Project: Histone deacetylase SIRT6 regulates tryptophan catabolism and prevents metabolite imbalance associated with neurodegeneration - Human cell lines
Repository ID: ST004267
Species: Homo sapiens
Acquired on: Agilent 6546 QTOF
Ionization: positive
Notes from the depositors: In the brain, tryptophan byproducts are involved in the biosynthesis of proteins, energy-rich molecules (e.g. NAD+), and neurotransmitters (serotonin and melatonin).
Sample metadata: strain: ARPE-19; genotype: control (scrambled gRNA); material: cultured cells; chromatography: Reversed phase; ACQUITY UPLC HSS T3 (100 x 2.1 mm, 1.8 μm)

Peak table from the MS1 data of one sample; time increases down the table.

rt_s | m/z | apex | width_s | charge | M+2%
125 | 241.101 | 1.8e4 | 23 | - | -
126 | 634.052 | 1.7e5 | 5 | - | -
126 | 612.070 | 1.7e5 | 6 | - | -
126 | 164.070 | 1.6e5 | 4 | - | -
126 | 154.047 | 1.0e5 | 5 | - | -
126 | 189.073 | 7.8e4 | 6 | - | -
126 | 656.034 | 7.3e4 | 5 | - | -
126 | 444.031 | 6.2e4 | 14 | - | -
126 | 132.065 | 5.9e4 | 6 | - | -
126 | 250.085 | 4.7e4 | 5 | - | -
126 | 126.022 | 4.1e4 | 21 | - | -
126 | 194.048 | 3.2e4 | 6 | - | -
126 | 245.112 | 3.1e4 | 5 | - | -
126 | 248.076 | 2.0e4 | 8 | - | -
126 | 505.972 | 2.0e4 | 11 | - | -
127 | 766.037 | 1.2e5 | 4 | - | -
127 | 590.088 | 1.1e5 | 6 | 1 | -
127 | 178.992 | 7.8e4 | 6 | - | -
127 | 218.055 | 7.4e4 | 5 | - | -
127 | 260.196 | 6.2e4 | 5 | - | -
127 | 130.602 | 5.8e4 | 5 | - | -
127 | 152.070 | 4.4e4 | 5 | - | -
127 | 768.034 | 4.2e4 | 5 | - | -
127 | 341.095 | 3.2e4 | 6 | - | -
127 | 188.128 | 3.2e4 | 6 | - | -
127 | 482.190 | 2.5e4 | 5 | - | -
127 | 147.113 | 2.4e4 | 11 | - | -
127 | 277.102 | 2.4e4 | 5 | - | -
127 | 329.040 | 2.1e4 | 8 | - | -
129 | 157.011 | 1.1e5 | 5 | - | -
130 | 191.048 | 1.1e5 | 4 | - | -
130 | 542.067 | 9.7e4 | 5 | - | -
130 | 694.084 | 8.7e4 | 5 | - | -
130 | 564.048 | 6.5e4 | 5 | - | -
130 | 343.552 | 5.8e4 | 5 | - | -
130 | 79.021 | 5.8e4 | 4 | - | -
130 | 102.999 | 5.7e4 | 6 | - | -
131 | 189.123 | 1.4e5 | 9 | - | -
131 | 186.112 | 1.4e5 | 4 | - | -
131 | 356.184 | 1.3e5 | 5 | - | -
131 | 130.086 | 1.3e5 | 6 | - | -
131 | 192.032 | 1.1e5 | 5 | - | -
131 | 162.076 | 1.1e5 | 6 | - | -
131 | 119.083 | 6.2e4 | 6 | - | -
132 | 168.065 | 1.6e5 | 5 | - | -
132 | 158.117 | 9.2e4 | 6 | - | -
132 | 228.097 | 9.2e4 | 5 | - | -
132 | 288.202 | 6.6e4 | 9 | - | -
132 | 280.138 | 6.1e4 | 5 | - | -
132 | 364.064 | 5.5e4 | 4 | - | -
132 | 439.155 | 4.7e4 | 6 | - | -
134 | 104.053 | 1.6e5 | 5 | - | -
134 | 405.208 | 1.4e5 | 5 | 1 | -
134 | 176.055 | 1.1e5 | 10 | - | -
134 | 293.134 | 1.0e5 | 5 | - | -
134 | 179.048 | 9.7e4 | 8 | - | -
134 | 247.139 | 8.0e4 | 6 | - | -
134 | 311.123 | 6.9e4 | 5 | - | -
134 | 282.119 | 6.9e4 | 6 | - | -
134 | 102.127 | 6.0e4 | 6 | - | -
134 | 202.180 | 5.4e4 | 5 | - | -
134 | 148.042 | 4.2e4 | 5 | - | -
134 | 139.050 | 4.1e4 | 5 | - | -
134 | 308.337 | 3.9e4 | 6 | - | -
134 | 308.307 | 3.2e4 | 5 | - | -
134 | 56.049 | 3.2e4 | 5 | - | -
134 | 375.197 | 3.1e4 | 5 | - | -
134 | 189.087 | 2.8e4 | 6 | - | -
134 | 373.207 | 2.7e4 | 5 | - | -
134 | 160.108 | 2.6e4 | 5 | - | -
134 | 233.059 | 2.5e4 | 6 | - | -
134 | 172.040 | 2.4e4 | 11 | - | -
134 | 308.320 | 2.2e4 | 5 | - | -
134 | 420.196 | 2.1e4 | 5 | - | -
134 | 375.223 | 1.9e4 | 5 | - | -
134 | 169.097 | 1.9e4 | 6 | - | -
134 | 422.175 | 1.8e4 | 8 | - | -
134 | 193.065 | 1.7e4 | 5 | - | -
135 | 136.075 | 1.7e5 | 6 | 1 | -
135 | 284.098 | 1.6e5 | 6 | 1 | -
135 | 320.090 | 1.5e5 | 6 | 1 | -
135 | 269.087 | 1.4e5 | 6 | - | -
135 | 215.139 | 1.2e5 | 8 | 1 | -
135 | 612.180 | 1.1e5 | 5 | - | -
135 | 278.124 | 9.7e4 | 6 | 1 | -
135 | 183.113 | 8.5e4 | 6 | - | -
135 | 357.128 | 8.4e4 | 5 | - | -
135 | 175.107 | 8.3e4 | 6 | - | -
135 | 503.150 | 8.0e4 | 6 | 1 | -
135 | 262.128 | 7.9e4 | 8 | - | -
135 | 576.171 | 7.1e4 | 5 | - | -
135 | 363.154 | 7.0e4 | 5 | - | -
135 | 297.057 | 6.7e4 | 6 | - | -
135 | 246.144 | 6.7e4 | 11 | - | -
135 | 591.181 | 6.5e4 | 5 | - | -
135 | 450.161 | 5.8e4 | 5 | - | -
135 | 192.102 | 5.6e4 | 5 | - | -
135 | 318.119 | 5.4e4 | 5 | - | -
135 | 627.173 | 5.4e4 | 5 | - | -
135 | 233.149 | 5.3e4 | 5 | - | -
135 | 260.160 | 4.7e4 | 9 | - | -
135 | 385.128 | 4.6e4 | 6 | - | -
135 | 227.139 | 4.3e4 | 6 | - | -
135 | 208.063 | 4.0e4 | 8 | - | -
135 | 366.132 | 3.6e4 | 5 | - | -
135 | 486.172 | 3.6e4 | 13 | - | -
135 | 183.093 | 3.4e4 | 6 | - | -
135 | 430.229 | 3.4e4 | 5 | - | -
135 | 293.170 | 3.0e4 | 5 | - | -
135 | 471.127 | 2.4e4 | 5 | - | -
135 | 123.044 | 2.4e4 | 6 | - | -
135 | 234.097 | 2.3e4 | 5 | - | -
135 | 322.106 | 2.2e4 | 6 | - | -
135 | 290.133 | 2.1e4 | 6 | - | -
135 | 435.207 | 2.1e4 | 5 | - | -
135 | 344.090 | 2.0e4 | 5 | - | -
136 | 942.223 | 1.6e5 | 6 | 1 | 36
136 | 546.188 | 1.2e5 | 9 | - | -
136 | 651.141 | 1.2e5 | 6 | 1 | -
136 | 294.154 | 1.1e5 | 9 | 1 | -
136 | 322.076 | 1.0e5 | 10 | 1 | -
136 | 709.176 | 9.6e4 | 5 | 1 | -
136 | 321.165 | 9.3e4 | 5 | - | -
136 | 401.213 | 8.9e4 | 6 | - | -
136 | 436.191 | 8.8e4 | 5 | - | -
136 | 653.129 | 7.7e4 | 6 | 1 | -
136 | 268.104 | 6.5e4 | 6 | - | -
136 | 268.140 | 6.4e4 | 5 | - | -
136 | 313.175 | 6.4e4 | 5 | 1 | -
136 | 491.156 | 6.1e4 | 9 | - | -
136 | 305.097 | 6.1e4 | 8 | - | -
136 | 966.218 | 5.6e4 | 5 | - | -
136 | 180.102 | 5.2e4 | 6 | - | -
136 | 420.179 | 4.4e4 | 8 | - | -
136 | 350.191 | 4.2e4 | 5 | - | -
136 | 634.162 | 4.1e4 | 6 | - | -
136 | 324.128 | 3.3e4 | 5 | - | -
136 | 176.091 | 2.2e4 | 6 | - | -
137 | 659.137 | 1.4e5 | 6 | 1 | -
137 | 327.079 | 7.6e4 | 8 | - | -
137 | 364.117 | 7.6e4 | 5 | 1 | -
137 | 964.205 | 5.6e4 | 5 | - | -
137 | 651.113 | 5.0e4 | 6 | - | -
137 | 212.053 | 4.1e4 | 8 | - | -
137 | 488.234 | 3.9e4 | 6 | - | -
137 | 360.032 | 3.8e4 | 8 | - | -
137 | 418.067 | 3.4e4 | 5 | - | -
137 | 673.121 | 2.9e4 | 5 | - | -
137 | 270.144 | 2.8e4 | 10 | - | -
137 | 458.229 | 2.7e4 | 5 | - | -
137 | 815.085 | 2.6e4 | 13 | - | -
137 | 746.097 | 2.4e4 | 6 | - | -
137 | 210.115 | 2.3e4 | 18 | - | -
137 | 544.080 | 2.3e4 | 5 | - | -
137 | 492.125 | 2.1e4 | 6 | - | -
137 | 291.069 | 2.1e4 | 9 | - | -
137 | 153.039 | 1.7e4 | 8 | - | -
139 | 215.016 | 1.5e5 | 9 | 1 | -
139 | 351.175 | 1.4e5 | 8 | 1 | -
139 | 204.063 | 9.9e4 | 11 | - | -
139 | 657.122 | 8.6e4 | 8 | 1 | -
139 | 135.003 | 7.2e4 | 6 | - | -
139 | 185.042 | 6.6e4 | 6 | - | -
139 | 681.118 | 6.5e4 | 5 | - | -
139 | 368.028 | 5.9e4 | 8 | - | -
139 | 859.048 | 5.9e4 | 9 | 1 | -
139 | 837.067 | 5.4e4 | 9 | 1 | -
139 | 310.176 | 4.8e4 | 9 | - | -
139 | 499.114 | 3.9e4 | 5 | - | -
139 | 366.040 | 3.8e4 | 13 | - | -
139 | 129.052 | 3.7e4 | 10 | - | -
139 | 679.103 | 3.4e4 | 8 | 1 | -
139 | 276.143 | 3.1e4 | 5 | - | -
139 | 513.138 | 3.0e4 | 6 | - | -
139 | 568.170 | 2.9e4 | 10 | - | -
139 | 226.045 | 2.6e4 | 13 | - | -
139 | 703.100 | 2.3e4 | 6 | - | -
139 | 768.079 | 2.3e4 | 8 | - | -
139 | 424.075 | 2.2e4 | 6 | - | -
139 | 306.080 | 1.8e4 | 9 | - | -
140 | 247.128 | 1.6e5 | 6 | 1 | -
140 | 220.081 | 1.3e5 | 5 | - | -
140 | 686.097 | 1.3e5 | 13 | - | -
140 | 351.040 | 1.3e5 | 11 | - | -
140 | 137.046 | 1.1e5 | 11 | - | -
140 | 374.036 | 1.1e5 | 14 | 1 | -
140 | 225.069 | 9.6e4 | 4 | - | -
140 | 138.052 | 8.6e4 | 46 | - | -
140 | 214.068 | 8.0e4 | 4 | - | -
140 | 332.561 | 6.2e4 | 6 | - | -
140 | 101.003 | 6.2e4 | 9 | - | -
140 | 233.113 | 6.0e4 | 16 | - | -
140 | 280.091 | 5.5e4 | 14 | - | -
140 | 258.037 | 5.1e4 | 5 | - | -
140 | 220.036 | 4.6e4 | 11 | - | -
140 | 708.078 | 3.4e4 | 15 | 1 | -
140 | 390.010 | 2.9e4 | 11 | - | -
140 | 269.110 | 2.9e4 | 9 | - | -
140 | 64.021 | 2.9e4 | 9 | - | -
140 | 220.019 | 2.8e4 | 13 | - | -
